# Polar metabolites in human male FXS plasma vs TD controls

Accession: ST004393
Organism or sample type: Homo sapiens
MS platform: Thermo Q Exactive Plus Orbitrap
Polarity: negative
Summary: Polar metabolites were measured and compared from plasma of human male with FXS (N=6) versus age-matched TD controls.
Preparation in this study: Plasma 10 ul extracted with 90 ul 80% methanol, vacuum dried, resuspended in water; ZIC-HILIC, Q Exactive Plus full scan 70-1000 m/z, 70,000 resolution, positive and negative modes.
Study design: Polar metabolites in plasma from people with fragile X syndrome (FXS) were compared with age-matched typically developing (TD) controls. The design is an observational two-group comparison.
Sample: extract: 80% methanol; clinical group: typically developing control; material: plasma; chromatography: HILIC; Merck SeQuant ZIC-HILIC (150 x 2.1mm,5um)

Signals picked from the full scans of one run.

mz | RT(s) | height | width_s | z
212.094 | 470 | 1.8e5 | 9 | -
191.056 | 470 | 1.7e5 | 14 | -
119.060 | 470 | 1.6e5 | 17 | -
205.159 | 470 | 1.2e5 | 30 | -
215.055 | 470 | 1.2e5 | 13 | -
224.094 | 470 | 1.1e5 | 4 | -
266.116 | 470 | 1.0e5 | 4 | -
109.028 | 470 | 9.6e4 | 17 | -
139.021 | 470 | 9.2e4 | 13 | -
95.009 | 470 | 9.0e4 | 10 | -
217.072 | 470 | 9.0e4 | 10 | -
148.062 | 470 | 8.1e4 | 10 | -
130.035 | 470 | 7.2e4 | 6 | -
296.127 | 470 | 7.1e4 | 4 | -
331.114 | 471 | 8.6e5 | 10 | -
496.179 | 471 | 7.5e4 | 17 | 1
137.035 | 472 | 6.4e5 | 9 | -
176.043 | 472 | 4.7e5 | 14 | -
122.063 | 472 | 2.6e5 | 16 | -
180.066 | 472 | 8.8e4 | 16 | -
152.082 | 472 | 8.7e4 | 9 | -
258.047 | 472 | 7.7e4 | 9 | -
328.028 | 472 | 2.5e5 | 12 | 1
136.051 | 473 | 8.3e5 | 17 | -
155.058 | 473 | 6.8e5 | 9 | -
120.056 | 473 | 5.3e5 | 6 | -
133.051 | 473 | 4.5e5 | 13 | -
316.115 | 473 | 2.3e5 | 13 | 1
174.066 | 473 | 1.7e5 | 16 | -
376.082 | 473 | 1.6e5 | 14 | -
158.071 | 473 | 1.4e5 | 17 | -
406.005 | 473 | 1.3e5 | 11 | -
142.040 | 473 | 1.1e5 | 7 | -
180.077 | 473 | 1.0e5 | 14 | -
166.050 | 473 | 9.8e4 | 44 | -
146.024 | 473 | 9.2e4 | 14 | -
300.119 | 473 | 8.7e4 | 10 | -
194.045 | 473 | 8.7e4 | 10 | -
302.128 | 473 | 8.5e4 | 10 | -
353.090 | 473 | 8.4e4 | 13 | -
253.121 | 473 | 7.0e4 | 4 | -
110.071 | 475 | 7.2e5 | 10 | -
91.029 | 475 | 7.0e5 | 6 | -
108.055 | 475 | 2.4e5 | 17 | -
230.013 | 475 | 7.0e4 | 10 | -
99.007 | 476 | 3.3e5 | 53 | -
153.030 | 476 | 1.7e5 | 17 | -
147.029 | 476 | 1.7e5 | 37 | -
154.051 | 476 | 1.3e5 | 13 | -
213.077 | 476 | 9.8e4 | 23 | -
365.052 | 476 | 9.7e4 | 13 | -
124.006 | 477 | 8.0e5 | 4 | -
97.028 | 477 | 5.7e5 | 6 | -
196.072 | 477 | 5.0e5 | 17 | -
78.966 | 477 | 4.3e5 | 57 | -
154.056 | 477 | 3.6e5 | 11 | -
112.039 | 477 | 1.9e5 | 51 | -
135.011 | 477 | 1.9e5 | 23 | -
164.082 | 477 | 1.6e5 | 17 | -
180.041 | 477 | 1.4e5 | 14 | -
182.056 | 477 | 1.4e5 | 18 | -
171.138 | 477 | 1.3e5 | 45 | -
155.946 | 477 | 1.3e5 | 17 | -
226.083 | 477 | 1.2e5 | 14 | -
394.092 | 477 | 1.2e5 | 17 | -
262.084 | 477 | 1.2e5 | 16 | -
163.049 | 477 | 1.1e5 | 14 | -
154.123 | 477 | 9.9e4 | 6 | -
139.983 | 477 | 9.4e4 | 14 | -
133.991 | 477 | 8.8e4 | 13 | -
176.082 | 477 | 8.3e4 | 18 | -
412.103 | 477 | 8.2e4 | 16 | -
90.043 | 477 | 6.9e4 | 9 | -
310.115 | 478 | 6.6e5 | 10 | 1
329.057 | 478 | 2.6e5 | 9 | 1
106.980 | 479 | 4.5e5 | 40 | -
171.005 | 479 | 1.8e5 | 11 | -
174.954 | 479 | 1.5e5 | 23 | -
269.088 | 479 | 1.1e5 | 10 | -
168.077 | 479 | 9.0e4 | 7 | -
178.072 | 479 | 9.0e4 | 23 | -
145.013 | 479 | 7.6e4 | 9 | -
283.114 | 479 | 1.8e5 | 8 | 1
236.105 | 479 | 7.8e4 | 31 | -
73.028 | 480 | 5.3e5 | 58 | -
169.097 | 480 | 4.6e5 | 18 | -
268.104 | 480 | 4.5e5 | 9 | -
148.990 | 480 | 4.0e5 | 23 | -
310.126 | 480 | 3.6e5 | 9 | -
229.083 | 480 | 2.2e5 | 18 | -
239.140 | 480 | 2.2e5 | 41 | -
349.162 | 480 | 1.7e5 | 13 | 1
175.072 | 480 | 1.4e5 | 16 | -
227.115 | 480 | 1.4e5 | 10 | -
94.991 | 480 | 1.0e5 | 9 | -
238.083 | 480 | 9.9e4 | 22 | -
117.055 | 480 | 9.6e4 | 34 | -
221.154 | 480 | 8.7e4 | 16 | -
454.139 | 480 | 7.0e4 | 21 | -
463.094 | 481 | 1.1e5 | 13 | 1
238.095 | 481 | 9.9e4 | 14 | -
401.076 | 482 | 6.1e5 | 10 | 1
95.013 | 482 | 5.7e5 | 26 | -
359.120 | 482 | 5.0e5 | 14 | 1
118.979 | 482 | 4.4e5 | 20 | -
221.012 | 482 | 2.9e5 | 16 | -
120.995 | 482 | 2.0e5 | 27 | -
298.990 | 482 | 1.9e5 | 18 | -
132.065 | 482 | 1.9e5 | 9 | -
92.046 | 482 | 1.3e5 | 10 | -
170.081 | 482 | 1.3e5 | 16 | -
103.998 | 482 | 1.2e5 | 13 | -
250.093 | 482 | 1.2e5 | 10 | -
280.979 | 482 | 1.0e5 | 16 | -
225.061 | 482 | 9.4e4 | 12 | -
294.179 | 482 | 7.4e4 | 30 | -
256.095 | 482 | 7.2e4 | 13 | -
317.000 | 482 | 7.2e4 | 13 | -
363.013 | 482 | 7.1e4 | 6 | -
383.065 | 482 | 3.6e5 | 12 | 1
438.985 | 482 | 1.9e5 | 15 | 1
417.155 | 482 | 7.8e4 | 14 | -
112.050 | 483 | 6.8e5 | 20 | -
283.030 | 483 | 6.7e5 | 14 | 1
162.048 | 483 | 6.2e5 | 48 | -
72.992 | 483 | 5.1e5 | 27 | -
79.956 | 483 | 4.9e5 | 6 | -
445.083 | 483 | 4.5e5 | 12 | 1
265.148 | 483 | 3.5e5 | 33 | -
360.011 | 483 | 2.9e5 | 18 | -
173.957 | 483 | 2.9e5 | 24 | -
139.006 | 483 | 2.4e5 | 18 | -
102.027 | 483 | 2.2e5 | 28 | -
242.052 | 483 | 2.2e5 | 23 | -
182.031 | 483 | 2.2e5 | 13 | -
116.927 | 483 | 2.1e5 | 40 | -
417.188 | 483 | 2.0e5 | 23 | -
220.101 | 483 | 1.8e5 | 14 | -
86.032 | 483 | 1.3e5 | 23 | -
126.027 | 483 | 1.2e5 | 28 | -
151.039 | 483 | 1.1e5 | 44 | -
205.052 | 483 | 8.7e4 | 6 | -
175.024 | 483 | 8.5e4 | 7 | -
523.060 | 483 | 8.0e4 | 13 | 1
231.099 | 483 | 7.7e4 | 19 | -
158.081 | 483 | 7.6e4 | 6 | -
239.087 | 483 | 7.1e4 | 13 | -
154.086 | 483 | 6.9e4 | 9 | -
282.034 | 483 | 1.8e5 | 13 | -
546.173 | 485 | 3.3e5 | 13 | -
326.188 | 485 | 2.0e5 | 20 | 1
346.056 | 485 | 1.9e5 | 11 | 1
127.039 | 485 | 1.3e5 | 41 | -
444.087 | 485 | 1.1e5 | 16 | -
136.990 | 485 | 8.3e4 | 17 | -
277.185 | 485 | 7.9e4 | 16 | -
490.978 | 485 | 7.6e4 | 14 | -
473.240 | 485 | 7.6e4 | 23 | -
385.116 | 485 | 7.1e4 | 16 | -
322.114 | 485 | 1.6e5 | 9 | -
187.072 | 486 | 6.8e5 | 11 | -
83.013 | 486 | 6.0e5 | 34 | -
343.046 | 486 | 3.2e5 | 11 | 1
385.092 | 486 | 2.8e5 | 10 | -
238.128 | 486 | 1.7e5 | 31 | -
74.992 | 486 | 1.3e5 | 18 | -
327.069 | 486 | 1.2e5 | 10 | 1
238.108 | 486 | 1.1e5 | 37 | -
305.099 | 486 | 1.0e5 | 13 | -
239.065 | 486 | 7.3e4 | 9 | -
93.033 | 487 | 6.6e5 | 74 | -
97.028 | 487 | 6.3e5 | 31 | -
367.082 | 487 | 4.8e5 | 9 | 1
124.001 | 487 | 3.6e5 | 14 | -
123.008 | 487 | 3.2e5 | 54 | -
99.044 | 487 | 2.1e5 | 43 | -
124.000 | 487 | 2.0e5 | 11 | -
180.033 | 487 | 1.9e5 | 26 | -
335.095 | 487 | 1.4e5 | 13 | -
239.105 | 487 | 1.3e5 | 6 | -
223.073 | 487 | 1.1e5 | 6 | -
97.180 | 487 | 9.5e4 | 17 | -
81.033 | 487 | 8.7e4 | 11 | -
309.110 | 487 | 7.3e4 | 13 | -
233.067 | 487 | 7.1e4 | 4 | -
304.071 | 488 | 4.2e5 | 13 | -
403.103 | 488 | 2.5e5 | 9 | -
481.165 | 488 | 1.2e5 | 11 | 1
436.113 | 488 | 1.1e5 | 11 | -
90.008 | 489 | 8.6e5 | 7 | -
148.051 | 489 | 8.6e5 | 6 | -
382.048 | 489 | 8.4e5 | 9 | 1
82.028 | 489 | 8.2e5 | 26 | -
171.067 | 489 | 8.1e5 | 9 | -
120.056 | 489 | 7.6e5 | 6 | -
130.040 | 489 | 7.3e5 | 7 | -
92.024 | 489 | 6.8e5 | 6 | -
105.045 | 489 | 6.4e5 | 7 | -
159.067 | 489 | 6.2e5 | 4 | -
136.051 | 489 | 5.9e5 | 6 | -
125.034 | 489 | 5.8e5 | 13 | -
77.968 | 489 | 5.3e5 | 60 | -
186.078 | 489 | 5.0e5 | 7 | -
175.061 | 489 | 4.9e5 | 27 | -
150.066 | 489 | 4.7e5 | 6 | -
166.017 | 489 | 4.5e5 | 17 | -
172.062 | 489 | 4.2e5 | 4 | -
124.050 | 489 | 4.1e5 | 10 | -
82.040 | 489 | 4.1e5 | 6 | -
189.077 | 489 | 4.0e5 | 6 | -
108.019 | 489 | 4.0e5 | 4 | -
162.066 | 489 | 3.9e5 | 4 | -
187.062 | 489 | 3.9e5 | 6 | -
116.024 | 489 | 3.8e5 | 4 | -
202.072 | 489 | 3.6e5 | 7 | -
198.078 | 489 | 3.6e5 | 7 | -
144.056 | 489 | 3.5e5 | 6 | -
160.051 | 489 | 3.3e5 | 6 | -
110.035 | 489 | 3.3e5 | 7 | -
151.050 | 489 | 3.1e5 | 11 | -
177.077 | 489 | 3.0e5 | 6 | -
119.024 | 489 | 2.8e5 | 4 | -
133.040 | 489 | 2.7e5 | 6 | -
146.035 | 489 | 2.7e5 | 4 | -
158.046 | 489 | 2.7e5 | 4 | -
174.066 | 489 | 2.3e5 | 4 | -
201.078 | 489 | 2.1e5 | 4 | -
84.044 | 489 | 2.1e5 | 16 | -
173.082 | 489 | 2.0e5 | 7 | -
211.073 | 489 | 2.0e5 | 10 | -
190.073 | 489 | 2.0e5 | 4 | -
97.039 | 489 | 2.0e5 | 6 | -
156.056 | 489 | 2.0e5 | 4 | -
146.071 | 489 | 2.0e5 | 7 | -
199.062 | 489 | 1.9e5 | 6 | -
119.060 | 489 | 1.8e5 | 4 | -
212.075 | 489 | 1.5e5 | 53 | -
148.014 | 489 | 1.4e5 | 9 | -
139.050 | 489 | 1.4e5 | 11 | -
253.083 | 489 | 1.3e5 | 18 | -
124.013 | 489 | 1.3e5 | 14 | -
227.104 | 489 | 1.3e5 | 14 | -
203.056 | 489 | 1.3e5 | 9 | -
149.035 | 489 | 1.1e5 | 6 | -
363.004 | 489 | 9.9e4 | 14 | -
257.115 | 489 | 9.8e4 | 4 | -
167.057 | 489 | 8.3e4 | 6 | -
217.083 | 489 | 8.2e4 | 11 | -
278.981 | 489 | 7.8e4 | 31 | -
280.095 | 489 | 7.7e4 | 23 | -
251.105 | 489 | 7.3e4 | 7 | -
356.150 | 489 | 8.7e4 | 14 | 1
364.038 | 489 | 7.6e4 | 13 | -
292.059 | 490 | 8.0e5 | 10 | 1
286.060 | 490 | 6.1e5 | 11 | 1
383.100 | 490 | 4.7e5 | 10 | 1
94.982 | 490 | 2.1e5 | 17 | -
144.029 | 490 | 1.9e5 | 14 | -
191.056 | 490 | 1.8e5 | 18 | -
459.170 | 490 | 1.6e5 | 9 | 1
148.062 | 490 | 1.1e5 | 9 | -
327.130 | 490 | 1.0e5 | 11 | -
103.998 | 490 | 9.6e4 | 17 | -
266.116 | 490 | 7.3e4 | 4 | -
271.004 | 490 | 8.5e5 | 10 | -
165.018 | 492 | 7.2e5 | 14 | -
146.058 | 492 | 6.8e5 | 14 | -
121.028 | 492 | 6.1e5 | 18 | -
101.071 | 492 | 4.8e5 | 14 | -
432.130 | 492 | 3.1e5 | 10 | 1
397.005 | 492 | 2.1e5 | 16 | -
126.055 | 492 | 1.3e5 | 43 | -
146.024 | 492 | 1.3e5 | 13 | -
460.026 | 492 | 1.3e5 | 10 | 1
460.110 | 492 | 1.2e5 | 10 | 1
298.972 | 492 | 9.6e4 | 12 | -
185.111 | 492 | 8.9e4 | 14 | -
540.054 | 492 | 9.6e4 | 13 | 1
475.148 | 492 | 8.6e4 | 11 | 1
273.000 | 492 | 8.4e4 | 9 | -
438.115 | 492 | 7.2e4 | 10 | -
125.006 | 493 | 6.5e5 | 14 | -
170.045 | 493 | 5.6e5 | 16 | -
145.055 | 493 | 5.0e5 | 10 | -
290.088 | 493 | 3.9e5 | 15 | 1
125.003 | 493 | 2.7e5 | 13 | -
126.018 | 493 | 1.9e5 | 17 | -
249.022 | 493 | 1.6e5 | 9 | -
126.027 | 493 | 1.4e5 | 16 | -
145.042 | 493 | 1.2e5 | 6 | -
145.072 | 493 | 1.2e5 | 10 | -
154.050 | 493 | 7.2e4 | 9 | -
268.050 | 493 | 7.0e4 | 14 | -
439.055 | 493 | 6.9e4 | 9 | -
297.973 | 494 | 6.4e5 | 11 | -
167.043 | 494 | 4.7e5 | 17 | -
145.066 | 494 | 4.4e5 | 14 | -
124.010 | 494 | 4.0e5 | 13 | -
200.056 | 494 | 2.7e5 | 18 | -
212.056 | 494 | 2.2e5 | 14 | -
311.110 | 494 | 2.0e5 | 10 | -
218.067 | 494 | 1.8e5 | 17 | -
378.994 | 494 | 1.3e5 | 16 | 1
81.952 | 494 | 1.3e5 | 14 | -
137.023 | 494 | 1.2e5 | 16 | -
456.984 | 494 | 9.2e4 | 16 | -
109.028 | 494 | 9.1e4 | 11 | -
271.094 | 494 | 8.5e4 | 17 | -
152.034 | 494 | 8.1e4 | 7 | -
662.103 | 494 | 7.6e4 | 14 | 1
375.950 | 496 | 5.7e5 | 12 | 1
272.078 | 496 | 1.6e5 | 16 | -
299.097 | 496 | 1.2e5 | 9 | -
155.946 | 496 | 8.6e4 | 10 | -
164.071 | 496 | 8.0e4 | 9 | -
100.984 | 496 | 7.8e4 | 9 | -
384.045 | 496 | 7.4e4 | 14 | -
114.018 | 497 | 4.9e5 | 13 | -
158.009 | 497 | 3.8e5 | 10 | -
237.049 | 497 | 3.0e5 | 9 | 1
146.045 | 497 | 2.2e5 | 18 | -
110.975 | 497 | 2.1e5 | 40 | -
453.928 | 497 | 1.9e5 | 13 | 1
259.057 | 497 | 1.5e5 | 13 | -
362.064 | 497 | 1.4e5 | 7 | 1
173.008 | 497 | 1.3e5 | 7 | -
171.102 | 497 | 1.3e5 | 55 | -
166.050 | 497 | 1.2e5 | 11 | -
84.942 | 497 | 1.1e5 | 16 | -
123.901 | 497 | 1.0e5 | 7 | -
299.969 | 497 | 9.1e4 | 10 | -
136.990 | 497 | 8.5e4 | 7 | -
189.040 | 497 | 7.6e4 | 11 | -
474.166 | 497 | 7.3e4 | 6 | -
377.086 | 499 | 4.2e5 | 7 | 1
190.035 | 499 | 3.9e5 | 13 | -
305.012 | 499 | 1.6e5 | 7 | -
103.002 | 499 | 1.3e5 | 13 | -
257.078 | 499 | 1.2e5 | 7 | -
145.013 | 499 | 1.2e5 | 9 | -
404.105 | 499 | 9.6e4 | 13 | -
148.014 | 499 | 8.0e4 | 9 | -
329.125 | 499 | 7.9e4 | 18 | -
473.163 | 499 | 3.2e5 | 7 | -
243.018 | 499 | 2.6e5 | 8 | -
484.880 | 499 | 1.2e5 | 18 | -
236.077 | 499 | 8.3e4 | 14 | -
389.033 | 500 | 8.9e5 | 4 | 1
91.029 | 500 | 8.7e5 | 6 | -
75.007 | 500 | 6.9e5 | 11 | -
116.070 | 500 | 6.6e5 | 11 | -
133.051 | 500 | 5.0e5 | 7 | -
171.077 | 500 | 4.9e5 | 7 | -
170.996 | 500 | 4.8e5 | 41 | -
339.200 | 500 | 4.3e5 | 7 | 1
297.153 | 500 | 4.3e5 | 9 | 1
467.010 | 500 | 3.5e5 | 4 | -
216.064 | 500 | 3.0e5 | 7 | -
194.905 | 500 | 3.0e5 | 10 | -
266.089 | 500 | 2.9e5 | 7 | -
193.035 | 500 | 2.6e5 | 7 | -
139.006 | 500 | 2.5e5 | 9 | -
197.056 | 500 | 2.1e5 | 7 | -
155.045 | 500 | 1.7e5 | 11 | -
191.019 | 500 | 1.4e5 | 14 | -
319.104 | 500 | 1.4e5 | 5 | -
395.131 | 500 | 1.3e5 | 3 | -
230.067 | 500 | 1.2e5 | 17 | -
144.066 | 500 | 1.2e5 | 26 | -
267.072 | 500 | 1.2e5 | 9 | -
371.022 | 500 | 1.2e5 | 4 | -
377.002 | 500 | 1.2e5 | 9 | -
94.991 | 500 | 1.2e5 | 13 | -
169.061 | 500 | 1.2e5 | 7 | -
173.056 | 500 | 1.1e5 | 13 | -
168.029 | 500 | 1.1e5 | 7 | -
250.039 | 500 | 9.9e4 | 11 | -
238.072 | 500 | 9.7e4 | 11 | -
203.056 | 500 | 8.2e4 | 6 | -
196.028 | 500 | 7.4e4 | 7 | -
306.077 | 500 | 7.0e4 | 13 | -
343.995 | 500 | 7.1e5 | 5 | -
254.067 | 500 | 2.4e5 | 13 | 1
236.056 | 500 | 1.5e5 | 13 | -
431.001 | 500 | 1.2e5 | 4 | -
293.045 | 500 | 1.2e5 | 3 | -
454.046 | 500 | 1.1e5 | 7 | -
567.088 | 500 | 1.0e5 | 5 | -
336.899 | 500 | 9.8e4 | 9 | -
299.025 | 500 | 7.8e4 | 6 | -
653.286 | 500 | 7.6e4 | 7 | -
293.099 | 500 | 7.4e4 | 5 | -
431.142 | 500 | 7.0e4 | 4 | -
188.056 | 502 | 8.0e5 | 7 | -
122.035 | 502 | 7.5e5 | 4 | -
152.001 | 502 | 6.4e5 | 34 | -
122.975 | 502 | 5.3e5 | 13 | -
94.981 | 502 | 5.3e5 | 4 | -
150.066 | 502 | 4.3e5 | 11 | -
232.028 | 502 | 3.7e5 | 14 | 1
